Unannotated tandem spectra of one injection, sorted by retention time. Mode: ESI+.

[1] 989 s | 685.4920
90.9796 | 14,
148.9597 | 10,
414.8590 | 24,
431.0966 | 12,
467.3254 | 10,
482.9977 | 10,
486.0424 | 12,
524.1673 | 10,
673.9519 | 12,
685.4907 | 100

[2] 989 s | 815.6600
281.0530 | 6,
281.2088 | 8,
301.1705 | 4,
359.1708 | 3,
497.3531 | 12,
543.8748 | 4,
630.5645 | 4,
631.4036 | 4,
632.3694 | 3,
815.6530 | 100

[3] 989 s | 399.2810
132.0135 | 40,
206.1130 | 100,
217.0390 | 42,
247.1371 | 47,
273.0746 | 44,
341.2069 | 53,
391.7782 | 40

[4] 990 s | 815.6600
226.9513 | 8,
407.2280 | 8,
560.4797 | 13,
585.8196 | 6,
612.8876 | 6,
771.1097 | 8,
795.2604 | 5,
800.4544 | 6,
802.2703 | 8,
815.6579 | 100

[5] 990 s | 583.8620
107.9681 | 6,
113.1126 | 5,
226.9539 | 100,
226.9807 | 5,
243.9434 | 47,
337.0858 | 8,
344.8708 | 9,
509.2619 | 9,
561.3368 | 8,
567.2468 | 6

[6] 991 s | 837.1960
341.1914 | 3,
362.9261 | 2,
430.9125 | 5,
498.9011 | 7,
566.8621 | 3,
566.9004 | 4,
634.8937 | 2,
637.3943 | 3,
736.4073 | 2,
837.1990 | 100

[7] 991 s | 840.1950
282.0503 | 5,
363.9402 | 6,
430.9134 | 9,
475.2399 | 9,
515.9092 | 6,
620.1699 | 6,
706.7980 | 8,
798.9838 | 8,
818.5557 | 11,
840.1970 | 100

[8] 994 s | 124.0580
66.0333 | 19,
80.0508 | 12,
80.0555 | 5,
83.0537 | 23,
83.0609 | 100,
84.0479 | 10,
84.0564 | 6,
107.0541 | 11,
107.0629 | 47,
107.0698 | 12

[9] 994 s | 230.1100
102.9556 | 13,
107.0610 | 6,
107.0685 | 15,
121.0845 | 11,
146.0661 | 10,
148.0880 | 100,
149.0686 | 17,
149.0904 | 15,
173.1075 | 6,
189.1159 | 31

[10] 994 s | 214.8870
91.9031 | 33,
92.9004 | 20,
92.9043 | 56,
92.9506 | 8,
98.9570 | 10,
115.0503 | 8,
132.9630 | 15,
133.9295 | 100,
133.9367 | 47,
136.9630 | 12

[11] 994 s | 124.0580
66.0352 | 23,
67.0221 | 77,
83.0594 | 100,
83.0662 | 69,
84.0467 | 41,
84.0626 | 21,
107.0612 | 81,
107.0659 | 53,
108.0628 | 20,
108.0693 | 28

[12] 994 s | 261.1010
118.9213 | 56,
136.9012 | 36,
136.9312 | 92,
158.8998 | 37,
175.9226 | 100,
178.9642 | 45,
179.9190 | 38,
186.1237 | 58,
203.1465 | 62,
223.9316 | 34

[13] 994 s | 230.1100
102.9581 | 9,
103.9602 | 7,
124.0870 | 5,
142.9508 | 13,
145.0634 | 5,
148.0874 | 100,
149.0723 | 27,
188.1409 | 5,
189.1228 | 6,
190.1025 | 8

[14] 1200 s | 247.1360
83.0623 | 9,
107.0587 | 3,
107.0643 | 14,
124.0896 | 100,
142.9824 | 3,
144.9217 | 3,
144.9279 | 4,
148.0838 | 13,
148.0913 | 10,
169.9341 | 6

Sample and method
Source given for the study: cover crops
Preparation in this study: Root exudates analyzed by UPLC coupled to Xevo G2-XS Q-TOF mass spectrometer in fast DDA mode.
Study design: Root exudates of about 19 cover crop species were profiled by untapped LC-MS/MS in data-dependent acquisition mode. Each species has about three replicates, alongside pooled QC and blank samples. The design supports comparing exudate profiles between species.
Material: root exudate
Data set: CoverCrop RootExudates LCMS/MS DDA
